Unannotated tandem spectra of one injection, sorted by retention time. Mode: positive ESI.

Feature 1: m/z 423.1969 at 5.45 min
strong (>30%): 423.198
medium (5-30%): 167.991 391.154 103.034 377.223 98.904 220.939 150.079 318.812 167.040 172.941 270.057 321.814 378.085

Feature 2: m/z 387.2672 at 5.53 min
strong (>30%): 387.271
medium (5-30%): 265.156 155.001 172.938 117.997 271.860 245.003 123.079 371.217 331.215 339.116 356.919
weak (<5%): 218.935 319.146

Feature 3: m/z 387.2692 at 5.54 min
strong (>30%): 387.270
medium (5-30%): 318.172 385.271 285.976 133.969 262.965 343.210 187.095 291.979 332.937 133.071 313.126 115.086 265.157

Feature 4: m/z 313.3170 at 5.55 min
strong (>30%): 268.257
medium (5-30%): 209.132 251.169 165.072 121.098 269.271 178.889 190.813 149.056 197.059 253.185 269.184
weak (<5%): 279.755 187.109

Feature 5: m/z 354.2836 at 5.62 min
strong (>30%): 103.073
medium (5-30%): 119.070 163.128 119.083 346.944 192.173 213.167 220.930 200.116 287.107 285.084 236.117 307.189 305.121

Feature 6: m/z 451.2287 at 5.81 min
strong (>30%): 353.245 451.231
medium (5-30%): 191.146 220.097 146.005 236.025 182.972 138.915 257.002 186.999 341.249 409.092 199.027 262.160

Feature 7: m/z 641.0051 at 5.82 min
strong (>30%): 602.026 640.998 325.143
medium (5-30%): 329.975 302.275 455.993 500.006 562.004 393.960 342.222 623.253 504.421 582.128 586.505

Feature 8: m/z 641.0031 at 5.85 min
strong (>30%): 602.029 603.045 373.961 641.006 518.015
medium (5-30%): 583.025 330.077 135.113 347.149 353.211 214.878 378.263 341.153 370.136

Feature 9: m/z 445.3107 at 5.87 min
strong (>30%): 445.314
medium (5-30%): 362.187 363.193 124.998 243.054 335.119
weak (<5%): 239.034 361.176 419.175 360.098 345.254 343.152

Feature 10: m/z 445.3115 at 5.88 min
strong (>30%): 445.312
medium (5-30%): 362.187 273.184 107.083 145.065 195.089
weak (<5%): 161.003 254.976 353.150 357.965 363.036 363.207 364.200 244.115

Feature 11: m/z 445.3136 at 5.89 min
strong (>30%): 445.309
medium (5-30%): 365.144 363.190 224.932 362.198 159.115 321.660 142.077 364.222 361.178 215.178 322.999 207.165 267.062

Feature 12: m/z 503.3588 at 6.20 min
strong (>30%): 503.354
medium (5-30%): 310.049 347.676 422.109 300.903 147.108 395.901 315.127 241.148 333.124 415.187 436.145 447.071 251.123

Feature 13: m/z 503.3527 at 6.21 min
strong (>30%): 503.356
medium (5-30%): 119.049 245.003 231.114 501.334 324.105 170.104 158.058 292.081 358.949 321.119 241.034 342.192 459.174

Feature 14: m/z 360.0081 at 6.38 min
strong (>30%): 241.924 248.088 341.246 105.039 268.948 319.176 246.104 218.099 184.830 204.877 357.254 299.187

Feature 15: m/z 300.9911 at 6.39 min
strong (>30%): 165.975 300.989
medium (5-30%): 166.981 299.345 298.341
weak (<5%): 167.964 268.008 269.009 266.991 259.998

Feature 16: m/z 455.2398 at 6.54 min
strong (>30%): 455.241
medium (5-30%): 256.065 189.031 313.198 231.113 124.085 337.212 379.133 273.040 212.089 363.074 382.210 238.151 395.264

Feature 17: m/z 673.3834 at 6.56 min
strong (>30%): 173.078 155.069 401.212 217.104 111.044 445.243
medium (5-30%): 211.133 255.156 129.055 345.155 446.242 483.298 427.235 140.065

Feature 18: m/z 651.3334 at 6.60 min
strong (>30%): 651.331
medium (5-30%): 331.062 502.147 353.300 338.345 121.069 474.152 633.432 209.056 255.201 184.907 334.274 348.278 368.138

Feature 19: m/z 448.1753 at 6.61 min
strong (>30%): 448.175
medium (5-30%): 404.186 339.218 233.190 365.380 384.087 401.269 175.117 406.797 368.186 206.116 217.109 317.247 208.156

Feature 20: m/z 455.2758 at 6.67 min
strong (>30%): 455.280
medium (5-30%): 393.188 339.160 293.012 368.294 173.128 176.111 394.188 235.148 412.200 178.100 212.066 123.078 453.293

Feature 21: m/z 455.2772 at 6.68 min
strong (>30%): 455.283 393.194
medium (5-30%): 355.054 193.113 117.068 119.087 240.169 255.085 174.993 321.174 131.081 389.200 418.213 348.291

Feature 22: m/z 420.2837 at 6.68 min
strong (>30%): 420.287
medium (5-30%): 393.185 246.139 358.167 293.146 249.173 375.188 418.303 380.230 175.072 380.174 194.974 303.188 402.276

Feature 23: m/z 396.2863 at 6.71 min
strong (>30%): 187.109
medium (5-30%): 188.114 213.128 227.144 199.115 269.188 95.088 333.245 200.114 218.992 304.164 159.077 203.045 175.117

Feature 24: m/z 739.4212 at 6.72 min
strong (>30%): 739.421
medium (5-30%): 448.182 427.219 721.108 383.148 566.400 702.453 223.067 606.164 403.134 430.218 306.760 439.242 675.960

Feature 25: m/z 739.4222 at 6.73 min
strong (>30%): 739.424
medium (5-30%): 419.025 296.128 603.966 622.770 460.228 737.333 262.151 566.981 480.210 470.101 737.498 409.169 606.298

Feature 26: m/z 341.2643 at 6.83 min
strong (>30%): 191.140 341.261
medium (5-30%): 117.067 265.151 131.083 258.177 133.063 167.795 283.155 313.184 135.112 208.087 164.079 187.107

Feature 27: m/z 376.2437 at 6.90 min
strong (>30%): 376.239 264.116
medium (5-30%): 204.097 316.222 136.111 265.129 137.118 171.077 219.089 162.116 335.197 259.055 334.175 359.201

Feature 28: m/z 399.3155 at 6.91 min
strong (>30%): 248.965 393.222 271.183 149.129 117.964 321.191 217.153 247.929 125.095 165.079 317.178 291.089 211.062 274.314

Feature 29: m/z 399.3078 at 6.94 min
strong (>30%): 399.307
medium (5-30%): 135.117 370.114 333.190 307.981 395.974 190.130 265.951 339.096 171.114 373.384 115.957 201.162 233.086

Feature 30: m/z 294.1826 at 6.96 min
strong (>30%): 294.184 279.162
medium (5-30%): 105.067 280.164 95.088 176.055 220.119 280.191 180.093 223.038 239.131 132.965 264.138 171.079

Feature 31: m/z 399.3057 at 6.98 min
strong (>30%): 399.306
medium (5-30%): 107.085 362.129 285.943 333.274 228.972 181.152 115.954 152.032 222.151 149.949 252.942 384.221 290.922

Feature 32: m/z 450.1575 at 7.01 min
strong (>30%): 135.077
medium (5-30%): 171.082 107.047 133.022 211.144 316.083 323.059 279.263 447.249 346.828 124.980 121.062 431.253 150.132

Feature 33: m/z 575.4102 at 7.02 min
strong (>30%): 575.416
medium (5-30%): 404.199 572.047 407.111 419.264 419.776 455.294 131.032 439.004 537.195 536.993 135.120 389.079 251.129

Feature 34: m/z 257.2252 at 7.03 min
strong (>30%): 133.099
medium (5-30%): 159.091 117.065 159.109 143.087 105.068 199.851 255.160 149.041 131.042 145.081 134.101

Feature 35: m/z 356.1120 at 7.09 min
strong (>30%): 356.114 133.061 354.278 300.053
medium (5-30%): 175.112 272.199 189.127 149.029 147.080 185.042 190.125 176.148 150.034 276.151

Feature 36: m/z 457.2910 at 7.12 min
strong (>30%): 457.288
medium (5-30%): 395.182 377.152 241.163 269.081 209.141 341.172 307.141 137.041 435.183 210.187 318.160 187.153 169.099

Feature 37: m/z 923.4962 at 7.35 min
strong (>30%): 923.501
medium (5-30%): 644.017
weak (<5%): 210.119 305.213 557.052 921.516 348.999 921.925 537.188 794.119 675.939 266.866 294.997 598.302

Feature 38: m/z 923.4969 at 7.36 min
strong (>30%): 923.501
medium (5-30%): 644.014 403.273 660.068 861.422 449.739 577.439 865.007 657.437 527.227 414.258 349.001 495.307 183.127

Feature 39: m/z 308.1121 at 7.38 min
strong (>30%): 167.989
medium (5-30%): 308.116 114.107 167.962 222.125 255.866 213.025 192.996 203.177 263.159 166.976 202.077 277.066 125.105

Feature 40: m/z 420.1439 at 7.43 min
strong (>30%): 119.084 284.055
medium (5-30%): 167.994 285.060 117.068 120.091 119.112
weak (<5%): 286.055 148.021 224.053 105.067 236.047

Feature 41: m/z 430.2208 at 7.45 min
strong (>30%): 430.215 141.067 145.095 343.096 191.137 327.048 271.168 219.007 230.155 391.206 172.003 334.304 198.866
medium (5-30%): 374.310

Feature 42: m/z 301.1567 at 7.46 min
strong (>30%): 223.110 145.063
medium (5-30%): 105.068 301.159 224.113 117.068 103.051 208.086 195.080 194.069 167.082 129.068 146.066 205.099

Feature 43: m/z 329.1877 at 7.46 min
strong (>30%): 251.142 105.068
medium (5-30%): 252.147 173.093 114.096 105.108 166.083 106.073
weak (<5%): 194.106 155.079 147.077 191.082 251.101 186.090

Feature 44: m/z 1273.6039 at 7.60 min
strong (>30%): 637.305 638.302 581.248
medium (5-30%): 582.247 639.321

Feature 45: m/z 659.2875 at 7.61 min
strong (>30%): 659.289
weak (<5%): 583.255 638.306 391.153 109.097 491.331 468.248 260.122 282.817 267.125 325.183 205.103 323.175 416.351

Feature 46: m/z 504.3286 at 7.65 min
strong (>30%): 504.332 444.304
medium (5-30%): 236.126 332.168 190.125 208.134 392.198 254.138 135.130 502.324 163.108 234.113 388.240 216.101

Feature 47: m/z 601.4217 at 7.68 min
strong (>30%): 505.335 506.335 115.074 543.381 133.064 265.141 345.222 389.245 197.105 447.300 331.207 363.243 445.275 142.082

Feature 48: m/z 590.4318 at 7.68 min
strong (>30%): 175.130 279.234 587.428 310.315 531.349 468.324 262.136 117.090 478.226 419.173 157.118 337.178 280.153 233.161

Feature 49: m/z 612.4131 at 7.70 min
strong (>30%): 612.411
medium (5-30%): 371.232 563.388 423.123 428.318 538.053 448.309 97.062 233.171 253.156 283.260 208.016 157.101 335.208

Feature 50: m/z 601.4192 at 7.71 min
strong (>30%): 505.330 117.090 389.257 506.342 543.384
medium (5-30%): 313.195 157.105 377.228 118.071 459.020 150.064 247.084 599.325 460.285

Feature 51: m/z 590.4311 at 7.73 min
strong (>30%): 175.132 281.140 295.190 587.553 313.192 115.075 588.341 479.217 331.218 587.408 529.346 587.378 588.405 298.956

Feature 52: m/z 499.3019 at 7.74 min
strong (>30%): 499.305
medium (5-30%): 335.215 336.220
weak (<5%): 117.063 244.122 192.106 423.330 223.089 458.268 266.100 209.112 144.086 150.138 401.279

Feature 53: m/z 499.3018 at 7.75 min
strong (>30%): 499.303
medium (5-30%): 335.219 205.106 117.072 336.216
weak (<5%): 267.164 131.084 206.114 453.299 199.076 473.015 247.208 294.156 193.125

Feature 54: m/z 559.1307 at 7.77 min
strong (>30%): 559.135 357.067
medium (5-30%): 226.047 176.152 207.031 211.097 282.052 358.027 355.067 220.149 299.057 445.323 167.077 239.141

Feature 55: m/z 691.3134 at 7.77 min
strong (>30%): 691.311
medium (5-30%): 635.287 689.433 384.325 201.143 655.389 131.044 382.317 550.481 457.222 140.070 187.063 149.129 378.298

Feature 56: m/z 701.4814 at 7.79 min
strong (>30%): 701.479 523.465
medium (5-30%): 546.461 109.100 545.447 381.146 293.168 262.147 314.120 137.128 147.050 524.481 523.398 644.438

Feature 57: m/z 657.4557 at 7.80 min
strong (>30%): 657.451
medium (5-30%): 382.356
weak (<5%): 159.112 595.420 181.153 310.280 162.119 115.069 141.065 205.120 401.929 349.212 522.254 412.243

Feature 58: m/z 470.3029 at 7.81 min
strong (>30%): 265.156 343.203
medium (5-30%): 266.162 344.210 104.048 188.113 224.107 409.404 181.092 153.078 155.840 223.108 135.113 362.321

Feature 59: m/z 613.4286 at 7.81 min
strong (>30%): 613.428
weak (<5%): 247.102 331.180 326.153 141.075 262.141 125.051 216.138 229.102 119.079 205.097 207.138 129.049 359.205

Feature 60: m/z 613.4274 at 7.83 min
strong (>30%): 613.430
medium (5-30%): 117.039 167.089 259.133 311.300 495.363 554.399 189.133 327.227 530.388 117.066 497.236 595.563 310.169

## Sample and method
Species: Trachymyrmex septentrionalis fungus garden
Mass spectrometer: maXis
Extract: DCM:MeOH 2:1
Method: C18 UHPLC, maXis Q-TOF ESI
Material: fungus garden
Dataset: 20180213 NSF FGA metadata MassIVE
